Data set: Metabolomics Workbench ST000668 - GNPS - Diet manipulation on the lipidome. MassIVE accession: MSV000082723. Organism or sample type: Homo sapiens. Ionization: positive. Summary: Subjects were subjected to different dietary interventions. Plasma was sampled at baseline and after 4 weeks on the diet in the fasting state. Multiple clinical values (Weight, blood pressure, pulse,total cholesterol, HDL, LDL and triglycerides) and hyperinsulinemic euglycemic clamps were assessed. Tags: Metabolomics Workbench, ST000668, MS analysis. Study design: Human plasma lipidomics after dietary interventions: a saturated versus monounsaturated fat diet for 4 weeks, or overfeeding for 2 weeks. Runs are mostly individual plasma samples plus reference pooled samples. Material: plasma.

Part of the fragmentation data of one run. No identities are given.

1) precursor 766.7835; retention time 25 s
high, over 25% at m/z 234.9166 292.8745 316.9188 332.8933 472.8549 488.8293 554.8566 570.8303 750.8150 766.7874.

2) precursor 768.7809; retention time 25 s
high, over 25% at m/z 234.9155 292.8755 294.8723 316.9200 472.8535 488.8264 570.8292 586.8026 766.7890 768.7803.

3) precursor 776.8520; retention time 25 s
high, over 25% at m/z 292.8742 316.9203 318.9181 472.8544 498.8976 570.8334 580.9009 596.8748 768.7809 776.8507.

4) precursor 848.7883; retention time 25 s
high, over 25% at m/z 292.8748 316.9186 318.9177 498.8996 570.8308 580.9021 596.8726 750.8101 776.8502 848.7813.

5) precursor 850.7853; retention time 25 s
high, over 25% at m/z 292.8728 316.9189 496.9008 498.8958 570.8312 572.8318 596.8734 776.8535 848.7838 850.7833.

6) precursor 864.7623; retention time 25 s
high, over 25% at m/z 292.8738 316.9199 472.8521 488.8277 570.8266 572.8284 668.8065 776.8480 850.7859 864.7527.

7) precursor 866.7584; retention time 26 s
high, over 25% at m/z 292.8748 316.9171 472.8508 488.8261 570.8293 768.7795 776.8574 850.7827 864.7571 866.7549.

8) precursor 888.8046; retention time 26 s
high, over 25% at m/z 316.9179 332.8925 414.8975 496.8973 512.8718 594.8759 610.8480 692.8524 790.8272 888.8004.

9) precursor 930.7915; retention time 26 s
high, over 25% at m/z 234.9147 316.9186 332.8920 414.8933 496.8984 512.8705 594.8780 610.8478 790.8325 888.8049.

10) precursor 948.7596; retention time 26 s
high, over 25% at m/z 316.9178 332.8915 414.8935 496.8942 512.8715 594.8745 610.8530 790.8364 850.7747 888.8099.

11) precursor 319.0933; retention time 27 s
high, over 25% at m/z 136.9390 138.9379.
mid, 5 to 25% at m/z 218.9443 220.9401 236.9139 319.0925.
low, up to 5% at m/z 94.9268 160.9010 229.1068 236.9371.

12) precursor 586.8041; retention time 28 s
high, over 25% at m/z 234.9161 300.9460 316.9185 425.1332 480.9256.
mid, 5 to 25% at m/z 136.9387 218.9414 332.8918 398.9230 578.9042.
